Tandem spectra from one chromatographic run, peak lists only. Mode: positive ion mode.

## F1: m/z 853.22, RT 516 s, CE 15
853.52 | 628
851.35 | 871
848.73 | 426
847.64 | 479
845.63 | 448
842.07 | 453
840.61 | 699
840.03 | 514
839.01 | 620
830.73 | 477
830.41 | 520
824.84 | 506
821.48 | 446
816.81 | 591
813.45 | 693
807.07 | 497
805.37 | 500
798.06 | 553
795.00 | 599
790.01 | 999
770.19 | 585
769.81 | 567
769.42 | 944
756.75 | 453
721.75 | 534
711.17 | 634
699.03 | 430
681.01 | 430
612.03 | 618
136.08 | 557
129.11 | 446
120.08 | 970
110.07 | 635
86.10 | 758
84.08 | 560
70.07 | 585

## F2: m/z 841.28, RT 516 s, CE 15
841.45 | 318
841.33 | 404
841.09 | 371
839.47 | 351
839.28 | 594
839.16 | 344
838.75 | 316
838.11 | 402
837.05 | 318
836.10 | 583
831.50 | 513
825.01 | 330
811.87 | 351
804.41 | 400
794.44 | 327
784.82 | 347
784.16 | 506
782.22 | 327
781.82 | 579
779.44 | 449
779.07 | 450
767.41 | 330
737.70 | 442
734.84 | 774
727.81 | 348
711.08 | 359
709.48 | 402
705.40 | 474
699.73 | 312
655.68 | 691
136.08 | 585
129.10 | 999
120.08 | 674
86.10 | 543
84.05 | 436
70.07 | 371

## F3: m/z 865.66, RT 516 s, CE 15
865.83 | 423
865.80 | 848
865.73 | 411
865.51 | 363
861.40 | 645
861.01 | 738
858.44 | 537
853.99 | 431
851.58 | 566
850.52 | 520
850.45 | 375
848.30 | 515
848.12 | 735
847.28 | 527
846.40 | 651
845.11 | 756
827.64 | 383
824.89 | 457
817.40 | 444
815.65 | 616
806.86 | 450
792.64 | 395
792.00 | 601
784.93 | 497
766.39 | 734
764.50 | 414
761.39 | 557
749.55 | 880
745.33 | 418
719.77 | 538
136.08 | 999
129.11 | 540
120.08 | 537
110.07 | 438
86.10 | 721
84.08 | 375

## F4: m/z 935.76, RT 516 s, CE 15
935.67 | 484
935.66 | 358
933.97 | 632
931.11 | 457
929.22 | 367
928.91 | 286
927.92 | 316
926.87 | 315
919.76 | 320
919.36 | 350
914.50 | 303
914.47 | 374
914.44 | 330
911.28 | 450
906.43 | 354
904.84 | 324
894.11 | 515
886.91 | 311
878.87 | 437
855.72 | 439
847.46 | 289
839.50 | 410
838.87 | 387
835.25 | 360
823.01 | 697
802.00 | 287
797.21 | 999
792.95 | 334
778.90 | 444
756.40 | 579
749.48 | 440
136.08 | 456
129.10 | 283
84.08 | 305
84.05 | 302
70.07 | 283

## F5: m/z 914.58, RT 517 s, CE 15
914.76 | 481
911.77 | 923
911.52 | 512
910.80 | 473
910.77 | 999
910.34 | 493
908.05 | 904
905.46 | 665
904.71 | 530
900.87 | 500
893.78 | 505
882.80 | 521
877.73 | 569
875.88 | 627
875.19 | 613
875.14 | 511
871.52 | 706
822.21 | 782
820.08 | 600
819.04 | 542
814.55 | 640
812.90 | 495
808.09 | 745
797.94 | 557
792.81 | 768
788.83 | 958
778.55 | 499
770.37 | 631
737.72 | 941
734.72 | 474
731.97 | 636
729.54 | 543
169.26 | 569
129.10 | 650
126.57 | 978
120.08 | 495

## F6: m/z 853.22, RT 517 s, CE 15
853.40 | 390
853.19 | 351
853.10 | 294
851.29 | 350
850.26 | 620
848.88 | 513
848.06 | 380
845.44 | 337
845.16 | 291
842.75 | 306
841.97 | 388
841.82 | 306
840.23 | 464
836.70 | 478
834.46 | 445
831.51 | 613
827.64 | 594
818.62 | 396
817.38 | 385
816.86 | 450
811.61 | 431
810.83 | 309
796.69 | 370
795.87 | 391
788.02 | 317
786.55 | 296
782.02 | 999
776.45 | 392
771.72 | 426
159.09 | 380
155.08 | 318
136.08 | 555
129.11 | 590
120.08 | 331
86.10 | 670
84.08 | 638

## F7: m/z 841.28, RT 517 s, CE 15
841.39 | 784
840.94 | 373
839.70 | 680
839.49 | 312
839.44 | 497
839.21 | 512
838.32 | 485
832.51 | 999
826.79 | 320
825.51 | 288
824.51 | 288
824.44 | 348
822.56 | 425
812.44 | 365
810.01 | 639
809.88 | 438
809.47 | 315
803.97 | 378
802.37 | 570
795.07 | 955
783.43 | 334
782.59 | 385
777.66 | 389
762.72 | 322
752.26 | 293
740.74 | 360
739.32 | 424
724.36 | 393
689.35 | 415
659.56 | 363
136.08 | 545
129.10 | 789
120.08 | 444
110.07 | 333
86.10 | 525
70.07 | 346

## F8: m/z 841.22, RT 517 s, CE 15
831.79 | 999
830.78 | 656
824.12 | 589
811.24 | 504
795.55 | 602
779.59 | 682
774.80 | 594
702.89 | 616
684.61 | 600
583.39 | 496
353.50 | 692
335.29 | 517
248.27 | 653
129.10 | 492
128.91 | 535
107.04 | 606
100.63 | 600
100.08 | 604
93.21 | 659
85.98 | 757
85.71 | 550
74.75 | 763
70.66 | 791
68.33 | 504
66.86 | 702
64.13 | 478
63.25 | 676
62.01 | 699
61.21 | 476
60.56 | 509
58.76 | 628
58.01 | 599
57.21 | 523
55.85 | 474
53.62 | 587
51.96 | 589

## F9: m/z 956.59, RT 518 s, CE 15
956.92 | 470
956.87 | 304
956.45 | 419
956.37 | 440
954.69 | 343
954.24 | 458
952.79 | 550
952.65 | 320
951.94 | 320
946.71 | 539
943.01 | 322
937.50 | 333
935.97 | 277
929.93 | 463
924.30 | 270
917.35 | 298
916.97 | 301
908.10 | 286
905.70 | 319
887.42 | 390
885.20 | 271
873.08 | 349
869.82 | 378
864.59 | 323
862.96 | 359
860.64 | 999
858.18 | 664
846.73 | 293
842.65 | 511
834.17 | 608
829.12 | 304
824.71 | 331
804.15 | 321
787.25 | 360
129.10 | 433
120.08 | 370

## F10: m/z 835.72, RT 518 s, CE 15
835.55 | 345
833.98 | 542
832.16 | 475
829.12 | 445
829.09 | 384
827.82 | 517
822.65 | 390
819.67 | 660
816.13 | 381
812.42 | 471
808.97 | 426
807.25 | 539
806.49 | 460
805.62 | 344
798.55 | 999
794.90 | 446
793.04 | 613
779.64 | 682
778.18 | 370
762.65 | 344
759.57 | 391
755.43 | 480
750.64 | 377
744.44 | 430
744.21 | 344
738.94 | 489
719.66 | 861
699.75 | 450
639.85 | 639
174.70 | 384
136.08 | 503
129.10 | 834
120.08 | 583
86.10 | 712
84.08 | 551
70.07 | 356

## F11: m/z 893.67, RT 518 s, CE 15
893.99 | 561
893.91 | 507
893.83 | 410
893.73 | 738
893.51 | 416
893.36 | 537
889.25 | 528
885.26 | 579
881.01 | 457
878.14 | 405
875.41 | 407
870.75 | 391
869.69 | 405
869.47 | 396
857.24 | 534
855.45 | 578
840.31 | 378
839.55 | 436
830.52 | 740
828.23 | 516
827.85 | 410
825.85 | 487
818.98 | 386
783.76 | 453
756.21 | 999
753.11 | 393
728.26 | 921
697.88 | 459
179.17 | 626
136.08 | 380
129.10 | 896
120.08 | 767
94.03 | 416
86.10 | 394
84.08 | 629
70.07 | 486

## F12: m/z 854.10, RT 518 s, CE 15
846.39 | 211
841.02 | 901
836.58 | 371
834.14 | 252
833.09 | 281
830.32 | 478
826.52 | 279
826.37 | 254
822.58 | 206
822.38 | 198
819.81 | 243
817.06 | 999
815.27 | 255
813.58 | 349
810.66 | 342
809.12 | 278
801.06 | 700
797.51 | 339
777.93 | 204
773.79 | 245
770.88 | 193
768.74 | 205
765.54 | 219
761.15 | 201
759.17 | 235
737.77 | 307
737.39 | 203
717.89 | 305
713.16 | 219
702.66 | 197
695.07 | 480
136.08 | 266
129.10 | 397
120.08 | 355
86.10 | 229
84.08 | 264

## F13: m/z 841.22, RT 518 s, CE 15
841.59 | 232
839.43 | 262
837.52 | 221
835.17 | 321
833.32 | 318
831.63 | 269
830.59 | 234
827.22 | 207
827.16 | 226
826.20 | 233
822.57 | 999
821.85 | 413
821.62 | 440
814.05 | 219
813.25 | 424
811.10 | 219
810.84 | 297
807.11 | 489
806.41 | 358
793.28 | 273
784.59 | 273
766.30 | 204
764.49 | 256
754.40 | 379
729.83 | 261
696.20 | 213
696.13 | 368
238.70 | 241
136.72 | 369
136.08 | 413
129.10 | 616
120.08 | 599
86.10 | 459
84.08 | 413
84.05 | 334
80.36 | 205

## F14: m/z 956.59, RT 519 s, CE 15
956.92 | 328
956.67 | 395
956.64 | 999
956.41 | 329
956.38 | 316
956.27 | 498
955.05 | 303
953.12 | 497
951.80 | 726
948.39 | 282
943.85 | 618
942.09 | 592
939.66 | 431
934.50 | 343
932.78 | 393
930.76 | 317
918.44 | 457
918.16 | 342
911.83 | 376
908.14 | 334
894.86 | 398
891.67 | 338
872.44 | 277
861.99 | 355
857.31 | 476
847.14 | 421
846.23 | 512
844.46 | 287
843.21 | 356
825.04 | 390
812.39 | 454
795.67 | 311
779.81 | 399
754.30 | 362
129.10 | 356
120.08 | 430

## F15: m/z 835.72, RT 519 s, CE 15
836.09 | 424
835.75 | 226
833.84 | 431
832.33 | 389
832.30 | 307
830.72 | 354
830.58 | 535
824.55 | 449
823.55 | 273
821.45 | 999
821.25 | 332
821.11 | 317
809.48 | 225
807.93 | 244
806.53 | 328
800.90 | 391
800.43 | 285
794.78 | 602
789.97 | 422
786.44 | 325
785.07 | 269
780.62 | 483
772.79 | 265
770.14 | 390
767.48 | 472
764.97 | 307
748.96 | 382
714.14 | 231
675.12 | 290
159.09 | 272
136.08 | 273
129.11 | 378
120.08 | 565
86.10 | 299
84.08 | 415
70.07 | 253

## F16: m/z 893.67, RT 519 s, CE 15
894.02 | 351
893.93 | 593
893.84 | 668
893.78 | 533
890.68 | 472
890.33 | 416
889.20 | 592
889.16 | 420
887.24 | 714
880.59 | 470
879.79 | 370
879.73 | 518
878.38 | 400
878.24 | 492
864.42 | 617
864.15 | 546
861.75 | 337
858.24 | 370
856.04 | 364
854.30 | 356
844.39 | 437
834.00 | 418
832.57 | 999
824.50 | 530
824.45 | 596
820.00 | 341
819.80 | 393
812.38 | 493
789.96 | 339
770.41 | 336
756.39 | 384
665.39 | 357
129.10 | 841
120.08 | 380
86.10 | 592
84.08 | 587

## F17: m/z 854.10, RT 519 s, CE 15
854.19 | 399
851.31 | 356
849.64 | 233
849.24 | 503
848.43 | 282
840.33 | 358
834.08 | 288
831.11 | 230
829.52 | 241
823.44 | 248
821.12 | 461
820.05 | 226
819.94 | 764
816.05 | 232
812.85 | 305
811.70 | 288
807.40 | 273
805.95 | 232
804.90 | 269
798.80 | 268
796.99 | 283
785.42 | 231
779.54 | 291
773.73 | 414
770.80 | 298
770.42 | 300
768.98 | 234
768.08 | 448
710.58 | 610
661.53 | 331
275.49 | 801
136.08 | 400
135.19 | 999
129.11 | 484
120.08 | 312
70.07 | 281

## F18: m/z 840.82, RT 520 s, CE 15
840.49 | 788
838.34 | 907
836.09 | 973
835.37 | 981
831.44 | 553
827.34 | 840
820.43 | 553
819.15 | 569
799.90 | 889
798.71 | 594
779.77 | 791
777.36 | 624
764.78 | 625
746.09 | 999
740.35 | 825
703.92 | 549
239.27 | 660
164.67 | 741
129.10 | 626
97.22 | 837
96.34 | 559
94.41 | 549
93.03 | 652
91.71 | 760
89.32 | 785
85.81 | 735
84.08 | 585
78.69 | 916
71.62 | 757
67.13 | 849
66.46 | 644
63.59 | 580
59.54 | 786
59.07 | 565
56.43 | 832
53.24 | 651

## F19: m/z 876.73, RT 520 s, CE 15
876.93 | 411
876.90 | 451
871.50 | 579
870.84 | 717
869.71 | 363
869.46 | 415
867.90 | 463
864.58 | 451
861.43 | 365
856.75 | 891
856.72 | 387
855.15 | 383
847.99 | 470
845.46 | 582
844.90 | 783
842.11 | 363
825.72 | 441
822.66 | 478
816.40 | 516
790.08 | 465
775.83 | 395
773.87 | 342
770.91 | 461
765.75 | 438
764.15 | 400
749.81 | 438
737.71 | 895
721.30 | 381
697.42 | 385
694.06 | 425
688.56 | 579
636.94 | 999
136.08 | 564
129.10 | 438
120.08 | 437
86.10 | 495

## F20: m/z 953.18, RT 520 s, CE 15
953.51 | 999
953.45 | 625
953.38 | 930
953.32 | 425
953.27 | 803
953.25 | 549
953.06 | 643
952.98 | 943
952.91 | 476
951.35 | 389
950.97 | 398
950.45 | 431
949.16 | 416
942.57 | 573
942.08 | 367
942.05 | 428
940.57 | 370
937.99 | 887
927.29 | 342
924.97 | 537
918.10 | 493
910.63 | 752
899.21 | 339
898.09 | 422
867.25 | 564
867.10 | 422
863.10 | 562
848.17 | 395
825.01 | 378
824.50 | 409
790.31 | 372
764.67 | 441
717.94 | 351
268.62 | 779
207.22 | 421
129.10 | 644

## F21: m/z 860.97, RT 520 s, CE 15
861.20 | 332
859.42 | 999
857.18 | 357
855.34 | 426
851.41 | 482
847.45 | 531
842.77 | 803
840.09 | 380
835.49 | 358
830.84 | 336
829.36 | 454
826.61 | 752
825.79 | 461
823.58 | 690
822.59 | 314
814.44 | 415
809.06 | 561
807.94 | 593
807.83 | 521
805.28 | 398
780.13 | 383
774.35 | 621
772.88 | 468
769.79 | 693
765.40 | 473
757.26 | 309
744.57 | 349
721.37 | 405
720.67 | 699
719.69 | 314
590.83 | 320
198.51 | 339
129.11 | 380
86.10 | 375
72.08 | 413
70.07 | 495

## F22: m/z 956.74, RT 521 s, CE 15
957.10 | 506
956.76 | 670
955.08 | 567
954.62 | 455
954.54 | 444
951.07 | 999
950.87 | 814
943.15 | 358
929.54 | 463
923.77 | 708
921.28 | 386
919.78 | 477
912.90 | 397
909.84 | 423
907.28 | 428
905.33 | 599
891.93 | 447
887.67 | 478
884.73 | 469
884.47 | 562
871.74 | 343
870.68 | 637
867.17 | 415
859.77 | 530
858.53 | 433
847.76 | 601
825.60 | 351
824.10 | 361
820.36 | 475
794.57 | 579
767.11 | 439
765.97 | 383
757.96 | 677
651.86 | 373
129.11 | 411
120.08 | 437

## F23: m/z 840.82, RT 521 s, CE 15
841.06 | 413
840.69 | 320
840.50 | 404
840.46 | 990
829.28 | 385
823.45 | 425
822.93 | 715
822.35 | 282
822.21 | 822
820.33 | 428
819.20 | 317
818.59 | 327
815.39 | 370
813.27 | 339
813.08 | 382
810.10 | 312
806.09 | 277
802.81 | 286
802.21 | 353
800.33 | 299
795.35 | 460
788.63 | 346
776.39 | 432
775.55 | 346
767.53 | 999
763.97 | 380
756.93 | 349
722.39 | 302
690.89 | 318
597.30 | 401
535.98 | 304
136.08 | 497
129.10 | 890
120.08 | 702
86.10 | 350
84.08 | 622

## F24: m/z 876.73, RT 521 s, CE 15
876.41 | 360
873.28 | 451
868.54 | 400
866.17 | 425
864.37 | 886
857.11 | 466
856.75 | 377
852.43 | 524
851.63 | 483
845.96 | 386
843.96 | 344
843.60 | 315
841.45 | 398
839.41 | 780
838.43 | 375
836.93 | 438
831.33 | 520
829.34 | 314
827.26 | 326
825.64 | 347
824.17 | 405
822.54 | 368
819.45 | 317
816.57 | 437
795.03 | 427
784.40 | 343
773.77 | 304
741.17 | 359
704.48 | 422
692.04 | 406
689.57 | 524
149.32 | 999
129.10 | 416
120.08 | 457
86.10 | 311
70.07 | 548

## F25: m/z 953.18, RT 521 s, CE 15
953.54 | 433
953.51 | 875
953.44 | 819
953.38 | 538
953.32 | 686
953.25 | 645
953.19 | 999
951.58 | 468
950.85 | 241
946.44 | 260
943.46 | 229
939.51 | 219
937.49 | 553
937.11 | 297
934.48 | 241
929.58 | 351
928.98 | 227
928.32 | 224
916.71 | 306
914.95 | 252
912.52 | 265
909.92 | 357
904.83 | 245
902.34 | 426
883.82 | 672
879.38 | 294
874.21 | 215
862.03 | 460
860.10 | 232
857.69 | 263
836.17 | 255
816.60 | 220
728.90 | 267
129.10 | 236
120.08 | 232
84.08 | 226

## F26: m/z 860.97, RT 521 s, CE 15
861.28 | 449
860.68 | 272
858.59 | 285
855.32 | 259
852.09 | 317
849.30 | 265
848.52 | 415
843.57 | 298
843.03 | 320
837.04 | 303
834.37 | 297
832.95 | 249
831.84 | 324
825.94 | 234
821.67 | 297
815.50 | 322
813.38 | 562
813.11 | 284
812.81 | 344
806.95 | 999
804.77 | 380
801.90 | 369
797.67 | 343
777.36 | 452
755.67 | 296
723.70 | 235
713.24 | 317
689.69 | 286
649.12 | 516
627.14 | 349
598.87 | 232
136.08 | 324
129.11 | 487
120.08 | 613
117.28 | 983
86.10 | 275

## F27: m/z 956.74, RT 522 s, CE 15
956.98 | 523
956.77 | 621
956.67 | 892
951.56 | 437
951.48 | 435
948.91 | 412
946.90 | 494
946.50 | 348
944.13 | 510
938.59 | 373
936.53 | 999
932.02 | 371
931.99 | 506
930.51 | 627
927.03 | 421
911.82 | 371
911.22 | 393
911.14 | 508
909.58 | 679
906.52 | 512
905.27 | 419
889.24 | 691
887.42 | 487
883.65 | 429
865.25 | 652
863.91 | 406
849.07 | 364
844.57 | 471
839.34 | 494
834.67 | 467
810.74 | 396
808.20 | 414
805.70 | 774
798.59 | 428
776.38 | 729
129.10 | 529

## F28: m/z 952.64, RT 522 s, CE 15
950.07 | 611
948.84 | 530
945.26 | 908
944.18 | 645
943.83 | 614
940.33 | 529
936.46 | 575
928.45 | 547
920.39 | 591
916.78 | 619
915.74 | 823
911.93 | 641
911.39 | 690
895.40 | 999
895.14 | 776
877.35 | 581
862.15 | 515
860.80 | 576
854.99 | 475
854.67 | 631
850.36 | 600
845.51 | 606
837.74 | 655
835.89 | 509
834.34 | 952
825.02 | 501
823.67 | 581
823.29 | 618
809.46 | 611
798.02 | 614
783.62 | 623
765.82 | 503
438.01 | 648
86.99 | 617
58.85 | 710
52.14 | 800

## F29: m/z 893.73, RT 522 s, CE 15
894.01 | 326
893.79 | 999
891.74 | 289
891.65 | 502
891.33 | 681
890.03 | 336
889.77 | 373
887.67 | 994
883.74 | 325
882.73 | 292
879.50 | 476
878.25 | 337
878.07 | 358
869.94 | 356
862.99 | 286
862.08 | 339
854.44 | 296
848.57 | 300
843.16 | 399
840.73 | 432
835.04 | 375
827.28 | 310
816.24 | 377
787.93 | 324
784.82 | 411
769.42 | 401
754.44 | 345
725.02 | 310
187.15 | 317
136.08 | 318
129.10 | 539
127.34 | 538
120.08 | 441
86.10 | 427
77.47 | 557
70.07 | 330

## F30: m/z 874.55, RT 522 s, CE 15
874.33 | 252
874.15 | 254
872.37 | 263
871.48 | 999
867.57 | 273
866.46 | 233
860.72 | 222
855.09 | 239
841.64 | 540
833.47 | 259
830.40 | 219
827.63 | 412
812.60 | 316
811.25 | 248
801.41 | 301
782.85 | 477
768.60 | 558
762.81 | 554
743.80 | 245
739.07 | 231
738.88 | 284
730.62 | 242
720.19 | 246
719.41 | 283
672.37 | 311
642.13 | 312
529.31 | 283
521.37 | 282
210.61 | 322
159.10 | 327
136.08 | 288
129.10 | 298
120.08 | 419
108.98 | 278
86.10 | 524
70.07 | 244

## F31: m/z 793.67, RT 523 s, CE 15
794.04 | 525
793.99 | 587
793.64 | 524
793.61 | 460
789.39 | 513
788.99 | 380
786.13 | 475
785.04 | 812
784.00 | 649
776.24 | 475
773.37 | 378
767.61 | 632
763.93 | 552
759.54 | 403
756.97 | 668
741.99 | 411
734.24 | 375
724.75 | 539
723.46 | 535
723.38 | 670
722.94 | 443
717.44 | 779
713.72 | 375
701.62 | 416
698.24 | 717
693.37 | 418
682.15 | 738
175.19 | 863
136.08 | 696
129.10 | 590
120.08 | 720
110.07 | 386
86.10 | 999
84.08 | 986
84.05 | 543
70.07 | 510

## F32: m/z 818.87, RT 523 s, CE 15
816.34 | 447
811.10 | 483
810.44 | 907
810.22 | 397
801.24 | 350
800.95 | 548
800.69 | 455
792.38 | 472
788.64 | 623
787.85 | 674
786.94 | 409
783.15 | 911
769.05 | 594
765.86 | 619
764.98 | 779
760.47 | 420
755.99 | 770
754.57 | 583
747.16 | 999
744.83 | 504
744.48 | 359
728.07 | 485
726.97 | 373
712.83 | 588
700.26 | 371
694.28 | 418
665.48 | 346
658.71 | 447
640.61 | 422
639.51 | 510
536.13 | 525
198.13 | 355
183.11 | 430
120.08 | 600
110.08 | 455
86.10 | 619

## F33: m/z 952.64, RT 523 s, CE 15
953.01 | 999
952.51 | 429
952.39 | 559
952.30 | 301
950.13 | 402
949.13 | 491
946.21 | 265
941.93 | 581
938.20 | 626
935.70 | 353
935.64 | 377
930.19 | 352
928.90 | 834
927.23 | 264
919.84 | 270
904.21 | 293
896.99 | 292
887.36 | 562
882.56 | 739
880.21 | 450
862.25 | 698
858.42 | 293
853.70 | 463
835.30 | 343
829.48 | 282
819.03 | 371
809.94 | 265
805.60 | 295
774.61 | 278
765.27 | 742
762.19 | 280
717.94 | 288
136.08 | 268
129.11 | 525
120.08 | 288
86.10 | 278

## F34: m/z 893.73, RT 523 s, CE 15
894.12 | 345
894.05 | 639
893.98 | 999
893.92 | 880
891.79 | 365
891.00 | 343
890.28 | 357
890.17 | 423
887.84 | 326
887.10 | 554
886.23 | 360
886.18 | 362
885.07 | 454
883.23 | 414
880.68 | 425
879.35 | 570
878.40 | 341
874.96 | 719
872.25 | 568
871.06 | 451
862.27 | 694
862.09 | 451
834.24 | 320
833.26 | 361
831.21 | 346
823.86 | 550
801.18 | 364
800.45 | 392
774.48 | 344
745.83 | 345
737.85 | 348
717.94 | 341
129.10 | 657
120.08 | 588
86.10 | 448
84.08 | 540

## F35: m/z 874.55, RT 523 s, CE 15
874.90 | 406
874.83 | 466
874.47 | 415
874.37 | 523
872.72 | 314
859.88 | 290
850.03 | 360
841.05 | 388
839.79 | 280
821.33 | 260
813.57 | 689
811.31 | 322
798.79 | 359
798.70 | 826
798.42 | 320
796.70 | 380
791.12 | 416
782.66 | 585
781.92 | 393
781.69 | 288
780.43 | 453
778.53 | 267
750.14 | 651
749.39 | 257
745.57 | 504
715.59 | 256
714.19 | 699
670.93 | 490
426.27 | 250
136.08 | 298
120.90 | 253
120.09 | 260
120.08 | 350
86.10 | 999
84.08 | 314
84.05 | 251

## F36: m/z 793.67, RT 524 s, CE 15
787.83 | 862
786.83 | 343
783.79 | 739
782.73 | 304
777.08 | 364
773.90 | 371
767.61 | 354
765.92 | 517
764.81 | 396
764.03 | 374
763.08 | 648
762.89 | 411
758.80 | 294
754.28 | 538
747.61 | 302
741.69 | 438
734.95 | 299
726.40 | 378
725.06 | 351
718.42 | 482
717.95 | 868
717.94 | 417
717.44 | 372
705.71 | 541
694.19 | 311
685.59 | 296
671.94 | 705
624.55 | 331
499.27 | 353
136.08 | 475
129.11 | 999
120.08 | 535
86.10 | 798
84.08 | 513
72.08 | 445
70.07 | 377

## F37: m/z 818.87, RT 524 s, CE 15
819.04 | 203
814.81 | 204
813.60 | 353
806.76 | 198
798.84 | 189
791.59 | 335
787.44 | 235
769.22 | 230
763.74 | 184
763.15 | 203
752.82 | 194
749.11 | 203
748.20 | 402
742.52 | 158
741.73 | 967
736.16 | 168
732.32 | 188
732.00 | 161
726.91 | 166
711.41 | 173
698.03 | 183
692.53 | 195
671.73 | 443
644.11 | 280
569.94 | 179
566.30 | 177
183.15 | 167
154.06 | 186
136.08 | 366
129.10 | 479
120.08 | 512
110.07 | 220
101.08 | 999
86.10 | 177
84.08 | 297
70.07 | 285

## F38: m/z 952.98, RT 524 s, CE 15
939.70 | 573
938.75 | 721
938.61 | 751
932.58 | 772
926.10 | 709
924.34 | 552
922.36 | 568
915.16 | 999
912.84 | 625
912.45 | 621
911.59 | 775
901.31 | 603
894.32 | 988
891.02 | 925
883.30 | 608
883.26 | 545
869.23 | 633
855.91 | 891
849.05 | 563
848.27 | 715
836.00 | 909
831.75 | 550
831.04 | 625
800.45 | 653
795.85 | 976
775.55 | 819
223.34 | 822
163.91 | 647
148.05 | 720
123.50 | 712
120.96 | 658
114.64 | 717
88.47 | 648
88.29 | 581
75.68 | 683
61.21 | 587

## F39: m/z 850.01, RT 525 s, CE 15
850.09 | 465
849.72 | 323
848.40 | 304
848.31 | 526
847.44 | 403
845.57 | 333
844.51 | 907
842.47 | 306
840.57 | 300
840.41 | 556
832.82 | 301
829.75 | 437
827.65 | 412
818.73 | 497
813.20 | 687
810.80 | 405
810.24 | 458
805.34 | 799
801.36 | 328
797.29 | 436
795.06 | 342
790.53 | 999
774.11 | 853
765.19 | 426
746.22 | 399
740.24 | 657
734.68 | 389
727.18 | 405
722.51 | 717
709.51 | 643
641.66 | 645
629.62 | 440
129.10 | 459
120.08 | 515
86.10 | 744
70.07 | 370

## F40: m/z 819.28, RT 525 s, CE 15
814.41 | 435
810.99 | 671
799.01 | 322
798.78 | 237
796.24 | 550
795.74 | 526
785.17 | 367
784.86 | 233
771.87 | 333
768.14 | 265
767.11 | 417
747.09 | 256
746.85 | 423
744.78 | 254
743.91 | 999
739.26 | 411
736.39 | 248
719.74 | 222
717.70 | 413
707.29 | 280
701.01 | 268
697.06 | 340
694.93 | 215
686.29 | 265
684.17 | 250
642.32 | 213
591.86 | 386
388.17 | 219
192.42 | 348
136.08 | 485
129.10 | 755
120.08 | 488
114.91 | 395
110.07 | 390
86.10 | 547
84.08 | 394

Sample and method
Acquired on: Waters SYNAPT G2-S
